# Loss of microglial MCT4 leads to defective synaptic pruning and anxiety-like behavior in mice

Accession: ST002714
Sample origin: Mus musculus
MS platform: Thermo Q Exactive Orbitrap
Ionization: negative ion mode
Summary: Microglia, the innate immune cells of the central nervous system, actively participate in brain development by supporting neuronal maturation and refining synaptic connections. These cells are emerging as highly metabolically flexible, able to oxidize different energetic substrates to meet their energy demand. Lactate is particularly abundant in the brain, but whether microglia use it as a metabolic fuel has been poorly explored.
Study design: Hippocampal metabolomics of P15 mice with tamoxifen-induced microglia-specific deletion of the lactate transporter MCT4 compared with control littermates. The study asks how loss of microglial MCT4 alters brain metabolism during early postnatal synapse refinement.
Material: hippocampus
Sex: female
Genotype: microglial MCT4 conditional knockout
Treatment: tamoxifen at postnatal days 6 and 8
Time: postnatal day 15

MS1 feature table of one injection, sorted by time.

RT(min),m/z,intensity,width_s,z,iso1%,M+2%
1.94,528.309,4.8e3,8,-,-,-
1.95,446.170,2.4e4,15,-,-,-
1.95,524.299,1.9e4,3,-,-,-
1.95,367.160,1.7e4,13,-,-,-
1.95,152.034,1.6e4,3,-,-,-
1.95,358.123,1.0e4,10,-,-,-
1.95,761.581,1.0e4,8,1,34,-
1.95,830.591,9.8e3,11,-,-,-
1.95,664.347,9.1e3,3,-,-,-
1.95,748.519,6.8e3,14,-,-,-
1.95,421.263,6.3e3,16,-,-,-
1.95,791.565,5.9e3,12,-,-,-
1.95,323.223,5.6e4,5,1,24,-
1.95,321.210,4.8e4,2,-,-,-
1.95,311.117,2.3e4,12,-,-,-
1.95,417.211,1.5e4,2,-,-,-
1.95,296.085,9.0e3,11,-,-,-
1.95,341.091,6.2e3,8,-,-,-
1.95,375.166,5.8e3,6,-,-,-
1.95,253.217,5.8e3,17,-,-,-
1.95,845.610,5.6e3,6,1,62,-
1.96,608.320,1.6e4,3,1,31,-
1.96,814.537,7.7e3,14,-,-,-
1.96,161.912,7.5e3,6,-,-,-
1.96,816.576,7.0e3,10,1,53,-
1.96,355.089,5.6e3,8,-,-,-
1.96,389.330,4.8e3,6,-,-,-
1.96,806.498,4.5e3,8,-,-,-
1.96,790.597,3.6e3,9,-,-,-
1.96,842.590,3.4e3,7,-,-,-
1.96,525.281,2.8e3,5,-,-,-
1.97,834.529,9.1e4,9,1,53,-
1.97,429.180,6.1e4,14,1,25,-
1.97,357.122,5.6e4,11,-,-,-
1.97,282.207,5.3e4,5,1,19,-
1.97,746.513,5.1e4,15,-,-,-
1.97,882.529,4.9e4,8,-,-,-
1.97,371.138,3.2e4,16,1,24,-
1.97,221.103,3.1e4,16,-,-,-
1.97,443.195,2.8e4,16,1,26,-
1.97,383.174,2.5e4,12,1,29,-
1.97,804.576,1.9e4,13,-,-,-
1.97,634.336,1.9e4,2,-,-,-
1.97,832.514,1.8e4,9,-,-,-
1.97,818.592,1.8e4,12,-,-,-
1.97,854.497,1.8e4,9,-,-,-
1.97,788.544,1.5e4,9,1,70,-
1.97,776.544,1.3e4,12,-,-,-
1.97,790.560,1.2e4,12,-,-,-
1.97,391.288,1.1e4,33,-,-,-
1.97,802.560,9.3e3,9,1,43,-
1.97,760.516,9.2e3,10,1,39,-
1.97,281.124,8.7e3,15,-,-,-
1.97,271.192,8.2e3,2,-,-,-
1.97,229.180,7.3e3,4,-,-,-
1.97,437.268,6.4e3,5,-,-,-
1.97,191.107,6.3e3,2,-,-,-
1.97,155.107,5.6e3,9,-,-,-
1.97,101.944,5.5e3,2,-,-,-
1.97,359.119,5.4e3,6,-,-,-
1.97,774.534,4.8e3,12,-,-,-
1.97,343.107,4.7e3,11,-,-,-
1.97,355.107,4.6e3,11,-,-,-
1.97,912.575,4.3e3,6,-,-,-
1.97,359.262,3.9e3,9,-,-,-
1.97,748.569,3.9e3,11,-,-,-
1.97,409.262,3.8e3,2,-,-,-
1.97,832.603,3.8e3,4,-,-,-
1.98,844.607,9.5e3,13,-,-,-
1.98,811.532,8.0e3,9,-,-,-
1.98,858.527,4.1e3,6,-,-,-
1.98,377.272,3.3e3,8,-,-,-
1.99,299.186,6.5e3,6,-,-,-
1.99,931.996,3.8e3,2,-,-,-
2.00,405.268,6.1e4,2,-,-,-
2.00,880.510,1.3e4,9,-,-,-
2.00,833.517,1.1e4,11,-,-,-
2.00,786.532,1.0e4,9,-,-,-
2.00,389.254,4.5e3,7,-,-,-
2.00,160.934,4.4e3,3,-,-,-
2.00,92.727,3.7e3,4,-,-,-
2.00,209.118,3.2e3,4,-,-,-
2.01,554.346,3.4e4,3,1,27,-
2.01,540.330,2.9e4,3,1,33,-
2.01,883.532,2.5e4,9,1,38,-
2.01,810.530,1.5e4,9,-,-,-
2.01,857.514,4.2e3,8,-,-,-
2.01,425.130,3.3e3,5,-,-,-
2.01,808.513,5.3e3,7,-,-,-
2.01,830.498,2.9e3,4,-,-,-
2.02,223.028,5.8e4,2,-,-,-
2.02,878.498,3.7e4,9,1,52,-
2.02,836.537,1.7e4,9,-,-,-
2.02,480.309,7.5e3,4,-,-,-
2.02,787.534,5.0e3,8,-,-,-
2.02,285.065,4.5e3,8,-,-,-
2.02,92.727,4.0e3,3,-,-,-
2.02,806.583,2.7e3,5,-,-,-
2.03,239.128,2.2e4,2,-,-,-
2.03,279.233,3.0e3,6,-,-,-
